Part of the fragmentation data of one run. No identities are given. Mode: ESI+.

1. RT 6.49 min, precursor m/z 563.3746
m/e = 117.0996 209.1304 221.1065 222.8866 267.2509 323.2264 331.0174 387.0101 490.1901 563.3752
abundance = 3 4 4 3 3 3 3 3 3 100

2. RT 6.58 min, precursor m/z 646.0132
m/e = 86.0958 222.0267 223.1062 283.0949 288.1781 301.1476 450.9527 482.7977 602.0076 644.0076
abundance = 12 9 10 12 9 10 10 9 12 100

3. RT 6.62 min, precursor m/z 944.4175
m/e = 155.0822 199.0760 200.0796 229.1544 230.1574 245.1243 256.0974 274.1537 473.2753 530.2932
abundance = 11 38 15 100 25 10 31 18 16 25

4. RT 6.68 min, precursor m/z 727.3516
m/e = 183.1490 211.1432 229.1532 307.0842 326.2049 360.1913 374.1605 375.1628 376.1609 402.1529
abundance = 53 84 35 23 24 13 100 23 16 80

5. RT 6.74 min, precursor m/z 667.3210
m/e = 210.8415 263.9717 264.1130 265.1184 292.1069 293.1110 301.9244 382.9577 516.8856 622.0236
abundance = 8 8 100 14 87 32 9 8 8 23

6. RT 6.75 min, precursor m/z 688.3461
m/e = 183.1503 184.1492 211.1436 229.1522 268.0694 326.2055 335.1490 336.1498 363.1451 460.1896
abundance = 63 11 60 13 42 24 100 19 61 12

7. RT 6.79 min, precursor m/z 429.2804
m/e = 105.0717 107.0828 111.0451 119.0866 133.0671 134.0740 150.1267 154.1601 184.9870 429.2781
abundance = 8 9 7 26 12 7 7 7 8 100

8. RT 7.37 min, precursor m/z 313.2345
m/e = 93.0710 105.0323 109.0992 149.0570 149.0933 231.9120 256.1228 279.1554 294.0492 313.2315
abundance = 9 11 8 7 8 8 6 8 6 100

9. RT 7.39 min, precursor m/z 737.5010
m/e = 95.0820 125.1384 151.1527 162.9907 186.9632 308.8582 361.3353 565.5137 566.5239 737.5015
abundance = 7 6 6 6 6 6 7 11 8 100

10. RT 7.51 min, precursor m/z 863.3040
m/e = 112.0759 242.2832 243.2816 251.0139 322.2123 422.8923 620.0218 622.0264 622.1517 623.0302
abundance = 7 69 10 6 7 6 6 100 6 30

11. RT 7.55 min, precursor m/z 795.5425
m/e = 124.9406 198.9790 315.1860 433.1787 462.7822 479.2362 643.9988 718.4992 755.0916 795.5430
abundance = 5 5 5 5 5 8 5 5 7 100

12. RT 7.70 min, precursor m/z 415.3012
m/e = 107.0893 119.0893 120.0914 133.9774 151.1563 190.1022 261.0521 357.1905 367.0182 415.3004
abundance = 10 20 19 12 15 11 11 11 10 100

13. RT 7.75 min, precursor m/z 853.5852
m/e = 117.0889 233.0793 298.0341 304.3058 336.1552 389.7568 425.0414 796.5464 837.0364 853.5790
abundance = 10 12 13 11 11 11 11 22 11 100

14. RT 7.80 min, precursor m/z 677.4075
m/e = 87.0466 235.1629 331.0648 444.7357 450.0799 495.2668 552.3232 562.0505 631.4113 677.4049
abundance = 5 6 5 5 5 6 5 6 11 100

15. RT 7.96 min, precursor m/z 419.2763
m/e = 108.0430 112.0487 129.0761 238.0188 279.0960 293.1392 379.1422 395.2193 408.1964 419.2764
abundance = 12 5 5 5 5 12 7 5 5 100

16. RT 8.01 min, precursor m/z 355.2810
m/e = 79.0563 89.0442 97.0479 161.1005 218.8630 219.1366 230.1478 327.1736 353.2598 355.2803
abundance = 9 11 9 8 8 8 14 9 9 100

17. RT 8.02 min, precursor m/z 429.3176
m/e = 114.1033 115.0779 122.9511 158.9605 158.9981 218.9160 248.9459 302.8788 303.1867 429.3187
abundance = 8 10 8 8 8 7 9 7 8 100

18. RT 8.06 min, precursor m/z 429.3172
m/e = 137.1319 254.9536 303.1971 345.1884 349.9209 381.3919 393.3048 417.1360 427.2986 429.3172
abundance = 4 4 4 4 4 4 4 4 4 100

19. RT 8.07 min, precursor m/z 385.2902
m/e = 114.9436 117.0675 205.1140 213.0556 285.0688 311.2914 327.1520 382.3437 383.2707 385.2921
abundance = 6 6 6 5 6 10 6 7 7 100

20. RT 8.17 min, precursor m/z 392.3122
m/e = 119.9999 218.1668 244.9319 250.1769 262.1766 262.2240 263.1788 276.1942 284.0594 310.3345
abundance = 11 11 11 12 100 12 36 21 10 11

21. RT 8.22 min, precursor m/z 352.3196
m/e = 93.0922 95.0860 97.1036 107.0863 109.1020 110.1073 121.1029 123.1177 151.0984 335.2909
abundance = 67 100 47 71 93 50 70 50 82 96

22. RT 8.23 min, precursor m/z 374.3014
m/e = 80.9534 89.0630 101.0694 123.1187 140.9077 151.1564 227.0102 287.0053 332.2089 374.3007
abundance = 11 14 12 11 10 11 14 10 11 100

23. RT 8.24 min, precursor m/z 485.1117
m/e = 102.0596 141.1273 158.9906 171.0286 195.1650 199.0555 300.0555 301.0580 365.1319 485.1078
abundance = 32 25 24 24 24 24 24 30 23 100

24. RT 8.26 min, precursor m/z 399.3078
m/e = 115.9640 141.0139 156.8971 195.0095 242.9231 312.1898 332.9302 355.2887 366.0897 399.3062
abundance = 18 8 9 9 9 9 9 8 8 100

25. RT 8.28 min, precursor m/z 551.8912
m/e = 117.0917 122.0666 133.0861 155.0747 196.8654 200.1366 251.0770 257.2728 384.3441 545.3794
abundance = 100 36 39 37 39 38 38 36 36 35

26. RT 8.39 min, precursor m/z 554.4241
m/e = 46.9929 124.0800 140.9738 176.0643 177.1133 311.2961 358.9853 419.1837 461.0734 551.3706
abundance = 57 57 69 54 100 53 63 72 53 56

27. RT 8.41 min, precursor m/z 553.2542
m/e = 80.9480 89.0641 133.0904 177.1129 285.1055 286.1066 419.1754 534.5792 550.6232 553.2575
abundance = 8 17 9 14 11 11 10 8 17 100

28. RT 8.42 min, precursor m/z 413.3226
m/e = 205.2021 206.0344 218.9217 311.2140 316.1288 353.1260 373.2673 390.4594 411.3299 413.3219
abundance = 4 4 3 3 4 4 4 4 4 100

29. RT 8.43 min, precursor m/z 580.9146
m/e = 85.1027 98.0964 109.0992 117.0918 137.1342 151.1441 162.1416 212.1599 291.0572 390.2552
abundance = 55 53 51 100 51 59 49 49 53 53

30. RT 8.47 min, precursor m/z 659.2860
m/e = 136.0617 265.1341 272.9267 383.2809 439.2048 495.2666 501.2687 583.2407 583.2766 659.2880
abundance = 6 5 5 5 5 12 5 6 5 100

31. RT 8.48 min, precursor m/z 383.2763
m/e = 111.0472 120.9840 149.1371 177.0045 185.0411 203.1088 210.2128 313.7723 343.0605 383.2787
abundance = 10 11 10 10 10 9 11 11 11 100

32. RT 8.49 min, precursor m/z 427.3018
m/e = 86.0959 95.0886 149.0856 169.8218 228.0807 295.0627 361.2071 382.4058 424.4924 427.3017
abundance = 5 4 4 3 3 4 3 5 4 100

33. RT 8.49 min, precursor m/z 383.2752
m/e = 79.0598 107.9747 119.0849 137.0923 171.1145 195.0955 213.1630 253.2140 341.2005 383.2760
abundance = 9 12 9 11 10 9 10 10 9 100

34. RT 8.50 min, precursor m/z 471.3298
m/e = 107.0822 137.0132 171.0155 209.0357 243.0966 293.0039 353.3205 425.3283 469.3699 471.3253
abundance = 7 7 8 9 8 8 8 7 8 100

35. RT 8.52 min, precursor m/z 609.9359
m/e = 108.0864 117.0892 119.0958 175.1328 197.1194 233.1762 299.2999 313.2007 503.3109 587.3109
abundance = 40 100 38 60 37 55 46 40 45 38

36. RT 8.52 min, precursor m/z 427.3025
m/e = 80.9552 162.9756 163.1533 184.8888 184.9088 186.8873 240.7284 310.1256 385.1749 427.3023
abundance = 8 7 7 7 7 7 8 7 8 100

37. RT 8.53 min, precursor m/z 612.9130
m/e = 115.0767 117.0911 117.1148 310.3102 313.1969 331.2096 611.3359 611.3801 611.4077 612.9150
abundance = 7 18 8 14 7 10 7 8 7 100

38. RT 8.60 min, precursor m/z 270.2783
m/e = 111.0577 114.8520 126.9395 145.0866 148.0913 175.1108 201.2011 227.2594 230.1415 270.2786
abundance = 8 6 7 8 7 8 8 7 10 100

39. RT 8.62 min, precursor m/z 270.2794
m/e = 125.0673 135.9320 148.0887 149.0708 149.1056 151.0660 208.9381 209.1622 211.1131 270.2779
abundance = 7 7 12 8 7 9 7 8 8 100

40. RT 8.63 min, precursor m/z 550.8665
m/e = 86.1199 87.0460 119.0915 151.0929 254.0783 255.1645 268.9903 299.0543 399.2287 531.3533
abundance = 59 100 65 59 58 60 59 60 67 61

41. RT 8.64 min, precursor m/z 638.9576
m/e = 117.0915 175.1314 176.1370 184.8895 233.1746 313.1987 331.2067 389.2495 487.3310 637.3989
abundance = 100 31 22 24 41 24 18 28 22 18

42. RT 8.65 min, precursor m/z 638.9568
m/e = 115.0801 117.0923 165.0302 175.1327 233.1735 371.2442 389.2472 429.2715 447.2892 637.3496
abundance = 68 100 46 82 51 74 59 46 48 57

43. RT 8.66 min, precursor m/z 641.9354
m/e = 117.0921 133.0881 175.1334 212.8064 279.0962 389.2591 587.5573 620.4087 640.4191 641.9344
abundance = 26 9 9 7 6 7 7 7 19 100

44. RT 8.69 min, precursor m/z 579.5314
m/e = 87.0475 117.0926 233.1769 381.2949 399.0944 417.2444 475.2788 559.3525 576.3779 579.5381
abundance = 60 39 49 77 33 35 42 44 37 100

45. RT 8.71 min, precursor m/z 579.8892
m/e = 45.0499 87.0469 184.8866 203.1253 359.2091 381.2977 417.2456 533.3251 559.3660 559.8715
abundance = 40 85 43 59 95 93 48 44 100 92

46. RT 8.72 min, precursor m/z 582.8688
m/e = 88.0511 185.9864 282.2803 341.1885 458.2844 507.8471 558.0160 559.3632 559.8592 582.8689
abundance = 10 10 14 10 10 10 11 22 19 100

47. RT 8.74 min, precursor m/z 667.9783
m/e = 115.0760 117.0921 175.1325 233.1785 313.2031 429.2896 505.3445 545.3615 622.0301 623.0353
abundance = 26 61 62 44 40 38 28 26 100 28

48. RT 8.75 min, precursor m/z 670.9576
m/e = 117.0924 175.1327 284.8111 313.2015 447.2844 619.4000 622.0347 623.0316 669.4344 670.9597
abundance = 9 6 7 5 4 5 4 6 12 100

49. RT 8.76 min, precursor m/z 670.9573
m/e = 89.0633 116.0827 117.0920 313.1952 389.2489 505.3361 563.3776 621.4258 669.4531 670.9611
abundance = 3 3 8 5 4 6 7 4 6 100

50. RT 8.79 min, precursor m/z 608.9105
m/e = 87.0463 117.0951 203.1277 233.1726 242.8432 282.2758 417.2461 561.3729 588.3906 589.3826
abundance = 100 31 45 34 33 36 54 32 78 34

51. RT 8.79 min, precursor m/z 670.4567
m/e = 115.0782 229.1362 313.1987 331.2037 370.1143 389.2538 447.2958 509.8295 622.0327 670.4547
abundance = 6 4 5 6 4 5 6 4 17 100

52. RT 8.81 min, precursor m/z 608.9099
m/e = 87.0462 117.0928 145.0855 261.1705 341.1932 359.2046 417.2495 588.3825 588.8841 592.3750
abundance = 100 22 25 25 21 28 28 35 61 24

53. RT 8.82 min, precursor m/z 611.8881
m/e = 87.0455 155.0748 282.2794 283.2850 588.3866 588.8866 589.3879 609.3372 610.3415 611.8878
abundance = 25 6 7 7 26 15 13 12 10 100

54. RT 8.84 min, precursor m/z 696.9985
m/e = 117.0911 131.0939 175.1325 233.1776 234.1792 244.1639 313.1964 371.2317 389.2476 619.3981
abundance = 100 31 95 68 26 33 25 30 35 25

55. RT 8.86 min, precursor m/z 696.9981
m/e = 99.0806 117.0917 118.0978 175.1318 176.1371 233.1758 255.1569 389.2482 429.2771 545.3641
abundance = 23 100 28 55 24 83 37 29 29 24

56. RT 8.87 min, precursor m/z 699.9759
m/e = 117.0902 157.1237 175.1322 233.1753 313.1956 389.2515 447.2914 487.3248 698.4558 699.9764
abundance = 13 3 6 5 4 5 5 4 6 100

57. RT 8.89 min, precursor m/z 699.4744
m/e = 117.0922 175.1358 233.1732 291.2195 313.2006 331.2079 447.2932 621.4143 679.4624 699.4760
abundance = 11 11 8 6 6 10 11 6 5 100

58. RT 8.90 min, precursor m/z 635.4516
m/e = 87.0454 115.0758 117.0907 175.1290 233.1733 261.1757 310.3107 341.1987 371.2393 633.1407
abundance = 100 22 42 22 30 25 23 24 29 24

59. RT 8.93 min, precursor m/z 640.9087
m/e = 87.0450 341.1907 475.2839 515.3239 533.3273 588.3909 589.3797 617.4097 617.9039 640.9100
abundance = 29 18 10 11 13 12 10 20 29 100

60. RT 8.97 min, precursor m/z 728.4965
m/e = 117.0915 157.1032 175.1346 176.1356 186.1248 233.1737 313.1979 314.2001 389.2478 728.4956
abundance = 12 6 8 4 3 10 6 4 4 100

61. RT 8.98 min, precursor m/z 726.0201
m/e = 97.0650 117.0912 175.1326 186.1223 233.1727 291.2162 313.1961 371.2437 429.2852 679.4592
abundance = 17 100 53 17 35 35 23 34 19 20

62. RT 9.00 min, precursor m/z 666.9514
m/e = 87.0455 117.0922 203.1273 233.1753 261.1625 475.2873 591.3670 622.0286 646.4221 646.9243
abundance = 100 22 42 22 34 33 22 25 65 52

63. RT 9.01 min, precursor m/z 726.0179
m/e = 115.0770 117.0922 175.1337 186.1198 215.1454 233.1792 331.2112 389.2489 447.2937 505.3380
abundance = 35 100 61 76 34 71 35 35 37 37

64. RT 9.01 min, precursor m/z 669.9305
m/e = 87.0465 88.0492 203.1259 341.1912 359.2029 622.0323 623.0392 646.4314 646.9273 669.9295
abundance = 15 8 6 10 7 9 7 15 24 100

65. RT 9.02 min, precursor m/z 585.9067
m/e = 99.0795 157.1232 273.2055 487.3228 545.3708 558.0256 565.3761 565.8825 582.8492 583.3777
abundance = 68 83 60 54 53 57 100 65 64 82

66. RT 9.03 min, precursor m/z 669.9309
m/e = 87.0442 181.9582 203.1305 399.2292 477.9943 618.9193 622.0389 645.7615 646.9313 669.9289
abundance = 59 10 16 14 12 10 35 12 18 100

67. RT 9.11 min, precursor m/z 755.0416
m/e = 117.0934 175.1352 186.1245 233.1763 291.2137 389.2458 487.3280 505.3379 565.5179 679.4675
abundance = 93 100 51 70 64 40 39 41 31 49

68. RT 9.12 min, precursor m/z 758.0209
m/e = 87.0488 115.0761 117.0911 118.0982 175.1343 195.0031 215.1478 233.1739 756.5048 758.0218
abundance = 4 6 14 4 11 20 4 7 12 100

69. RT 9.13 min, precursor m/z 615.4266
m/e = 87.0504 144.0733 157.1268 175.1333 184.8900 283.1691 473.2498 594.4066 594.9049 595.3876
abundance = 34 40 100 48 31 33 32 49 67 62

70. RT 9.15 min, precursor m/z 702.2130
m/e = 223.0642 224.0635 225.0428 285.0081 299.0609 355.0692 356.0705 359.0272 360.0286 371.0990
abundance = 39 19 20 32 41 100 37 36 22 33

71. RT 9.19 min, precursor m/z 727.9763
m/e = 87.0469 157.1224 203.1265 319.2151 341.2017 475.2917 591.3801 704.4722 704.9736 727.9786
abundance = 17 5 25 6 6 6 9 18 7 100

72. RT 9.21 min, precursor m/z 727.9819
m/e = 87.0469 200.1260 359.2081 409.2748 533.3363 704.4770 704.9798 705.4847 725.8238 727.9813
abundance = 10 6 7 5 5 15 5 7 6 100

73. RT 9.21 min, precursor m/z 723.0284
m/e = 87.0473 117.0925 145.0889 146.0964 175.1350 200.1199 203.1300 319.2175 417.2509 475.2982
abundance = 100 44 17 16 20 19 38 19 25 23

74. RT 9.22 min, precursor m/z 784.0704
m/e = 117.0928 118.0964 157.1221 175.1362 186.1288 195.0071 204.1588 233.1755 234.1768 389.2556
abundance = 100 22 23 65 24 52 29 52 34 32

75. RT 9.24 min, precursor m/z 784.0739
m/e = 87.0480 117.0950 175.1366 215.1476 233.1817 255.1568 313.2063 389.2561 429.2861 505.3418
abundance = 28 100 89 41 72 21 23 32 37 23

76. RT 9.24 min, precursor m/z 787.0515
m/e = 117.0949 175.1375 186.1262 195.0026 215.1473 233.1749 291.2191 563.3813 785.5378 787.0506
abundance = 8 5 8 5 5 9 7 7 9 100

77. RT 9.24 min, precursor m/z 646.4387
m/e = 157.1250 387.2321 417.2444 429.2845 452.2915 533.3389 623.4266 623.9377 624.4475 646.4368
abundance = 12 12 10 14 9 11 12 17 11 100

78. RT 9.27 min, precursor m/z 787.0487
m/e = 117.0930 175.1338 233.1781 389.2568 487.3307 680.4593 737.5071 756.4989 785.5366 787.0482
abundance = 13 18 10 8 8 8 9 10 19 100

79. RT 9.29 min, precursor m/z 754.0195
m/e = 87.0464 88.0512 115.0745 117.0937 145.0876 200.1222 203.1284 417.2443 733.4879 733.9987
abundance = 100 25 20 25 22 48 75 21 23 22

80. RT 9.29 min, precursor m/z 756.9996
m/e = 87.0458 145.0861 195.0050 200.1217 203.1302 591.3754 733.5004 733.9921 734.5056 756.9987
abundance = 18 6 6 8 8 7 12 9 7 100

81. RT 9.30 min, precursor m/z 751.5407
m/e = 87.0465 88.0508 117.0926 200.1220 203.1292 229.1379 233.1762 261.1702 359.2025 475.2992
abundance = 100 18 25 16 38 17 30 26 14 17

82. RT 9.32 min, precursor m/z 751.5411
m/e = 87.0476 145.0867 157.1238 175.1349 200.1239 203.1288 233.1744 319.2125 359.2138 591.3809
abundance = 93 40 28 36 45 100 35 32 37 28

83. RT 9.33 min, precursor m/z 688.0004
m/e = 99.0813 157.1257 158.1245 184.8941 190.9053 215.1652 216.1706 371.2500 685.4398 686.4424
abundance = 67 100 92 46 57 69 59 54 44 61

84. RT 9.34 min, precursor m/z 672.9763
m/e = 87.0474 157.1220 184.8886 215.1654 255.1557 371.2447 429.2794 487.3225 652.4520 652.9617
abundance = 50 100 27 45 34 32 35 27 40 27

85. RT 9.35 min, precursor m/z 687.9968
m/e = 102.1066 115.0959 144.0767 157.1232 211.9678 255.1545 264.1145 353.2310 675.7854 685.4380
abundance = 58 50 49 94 52 48 46 61 48 100

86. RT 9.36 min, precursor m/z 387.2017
m/e = 123.0513 151.1454 166.0621 206.9132 243.0956 297.2341 340.3699 341.1927 385.2595 387.2022
abundance = 9 8 10 10 11 10 9 36 39 100

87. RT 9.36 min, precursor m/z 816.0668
m/e = 117.0916 117.1164 175.1339 186.1239 233.1779 331.2136 344.7740 512.1691 814.5512 816.0643
abundance = 31 7 22 12 10 7 6 7 11 100

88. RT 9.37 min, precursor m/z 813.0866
m/e = 97.0661 117.0933 135.1033 157.1077 175.1331 186.1246 233.1760 291.2203 389.2539 619.3986
abundance = 31 87 26 43 100 44 43 29 33 30

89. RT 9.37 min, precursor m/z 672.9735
m/e = 115.0800 117.0867 157.1231 206.1413 342.7791 429.2875 545.3789 669.4291 670.4206 670.9502
abundance = 48 44 69 45 48 50 54 50 100 58

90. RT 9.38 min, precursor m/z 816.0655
m/e = 115.0785 117.0924 175.1340 186.1252 215.1445 233.1761 705.4550 785.5202 814.5519 816.0643
abundance = 8 31 16 7 5 9 5 7 16 100

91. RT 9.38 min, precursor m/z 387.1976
m/e = 193.0529 201.0849 213.0191 283.1519 295.1873 328.1398 341.1893 342.2002 385.2572 387.2017
abundance = 11 12 14 26 15 12 38 18 43 100

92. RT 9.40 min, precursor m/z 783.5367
m/e = 87.0456 117.0924 145.0862 195.0041 200.1241 203.1278 204.1316 399.2344 417.2415 763.0149
abundance = 100 20 21 33 27 44 24 25 24 23

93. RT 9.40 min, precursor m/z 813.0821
m/e = 117.0909 157.1041 175.1307 186.1271 215.1433 233.1749 291.2131 389.2452 679.4576 737.5131
abundance = 98 47 100 48 52 78 41 39 44 39

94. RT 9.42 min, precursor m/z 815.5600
m/e = 107.9686 117.0917 175.1327 184.8872 233.1747 313.2012 389.2538 738.4998 786.0224 815.5579
abundance = 12 21 18 12 14 11 14 10 11 100

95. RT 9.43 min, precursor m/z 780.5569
m/e = 87.0473 117.0896 145.0873 203.1270 261.1667 300.0586 313.1919 341.2011 521.1252 707.4438
abundance = 100 26 27 65 29 29 17 19 23 25

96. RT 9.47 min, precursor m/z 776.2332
m/e = 195.0039 223.0635 285.0094 299.0613 355.0702 356.0709 359.0293 371.1005 429.0869 430.0801
abundance = 19 38 43 45 100 33 22 19 19 26

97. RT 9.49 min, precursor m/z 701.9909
m/e = 81.0771 99.0817 117.0904 157.1228 175.1339 681.4713 682.4598 698.4349 698.9563 699.9888
abundance = 53 58 54 100 68 93 47 58 52 50

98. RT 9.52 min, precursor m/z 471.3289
m/e = 112.0387 138.9134 157.0897 176.0679 184.0295 190.0950 223.1671 259.1524 469.3158 471.3304
abundance = 6 8 6 7 7 6 6 7 9 100

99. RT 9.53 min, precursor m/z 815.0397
m/e = 87.0468 145.0870 157.1249 200.1214 203.1321 417.2450 418.2540 791.5305 792.0316 815.0389
abundance = 16 12 9 16 9 10 8 7 12 100

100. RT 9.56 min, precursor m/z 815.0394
m/e = 87.0463 200.1216 203.1272 287.1830 342.2543 399.2341 573.3650 649.4305 791.5354 815.0421
abundance = 18 15 20 15 13 13 14 12 14 100

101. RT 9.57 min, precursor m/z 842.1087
m/e = 97.0664 115.0774 117.0919 118.0946 175.1362 233.1761 244.1725 291.2147 505.3275 622.4308
abundance = 34 59 98 35 100 80 34 62 35 36

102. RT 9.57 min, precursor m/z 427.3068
m/e = 150.0990 156.9881 176.0765 185.8957 245.1271 346.2044 367.0598 371.1655 425.1740 427.3042
abundance = 10 14 9 10 8 11 9 14 12 100

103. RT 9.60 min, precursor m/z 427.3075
m/e = 80.9524 90.9820 197.1185 202.9126 203.0715 221.0705 299.2050 333.0604 356.8263 427.3063
abundance = 9 9 9 9 10 9 10 10 9 100

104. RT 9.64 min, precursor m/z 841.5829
m/e = 87.0475 88.0518 97.0683 157.1276 200.1258 203.1293 261.1731 262.1734 399.2310 765.5060
abundance = 83 26 25 34 49 100 35 25 34 40

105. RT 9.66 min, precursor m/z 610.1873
m/e = 149.0462 167.0582 239.0956 281.0519 285.0114 286.0103 299.0654 355.0714 356.0731 418.9983
abundance = 21 20 35 14 52 19 42 100 32 19

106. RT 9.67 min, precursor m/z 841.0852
m/e = 87.0463 117.0929 145.0873 200.1281 203.1309 229.1419 258.1603 261.1786 319.2114 359.2136
abundance = 100 51 61 55 81 57 48 58 59 54

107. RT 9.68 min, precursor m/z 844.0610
m/e = 87.0464 101.0608 157.1257 200.1227 229.1426 233.1713 258.1808 319.2173 823.5353 844.0619
abundance = 25 12 15 18 16 10 10 14 14 100

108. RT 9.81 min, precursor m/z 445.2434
m/e = 101.0325 135.0086 184.8923 208.8957 218.0649 242.2834 399.2360 443.1421 443.3335 445.2410
abundance = 8 8 10 8 8 8 23 8 18 100

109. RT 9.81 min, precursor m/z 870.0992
m/e = 87.0468 117.0932 200.1220 203.1298 229.1428 256.8225 258.1647 261.1842 533.3360 707.4586
abundance = 100 36 67 27 42 32 40 37 26 29

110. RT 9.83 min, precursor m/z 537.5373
m/e = 281.2956 282.2801 283.2825 299.3067
abundance = 11 100 28 23

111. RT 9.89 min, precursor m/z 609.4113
m/e = 118.9767 175.1341 208.9815 242.8468 273.0684 371.2369 467.3315 563.3799 588.3787 609.4080
abundance = 15 33 16 16 15 21 18 15 18 100

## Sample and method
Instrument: maxis
Preparation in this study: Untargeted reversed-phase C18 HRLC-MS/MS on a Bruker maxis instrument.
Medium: CA-MHB
Run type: medium control
Dataset: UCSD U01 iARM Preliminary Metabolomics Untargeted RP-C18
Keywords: UCSD U01
MassIVE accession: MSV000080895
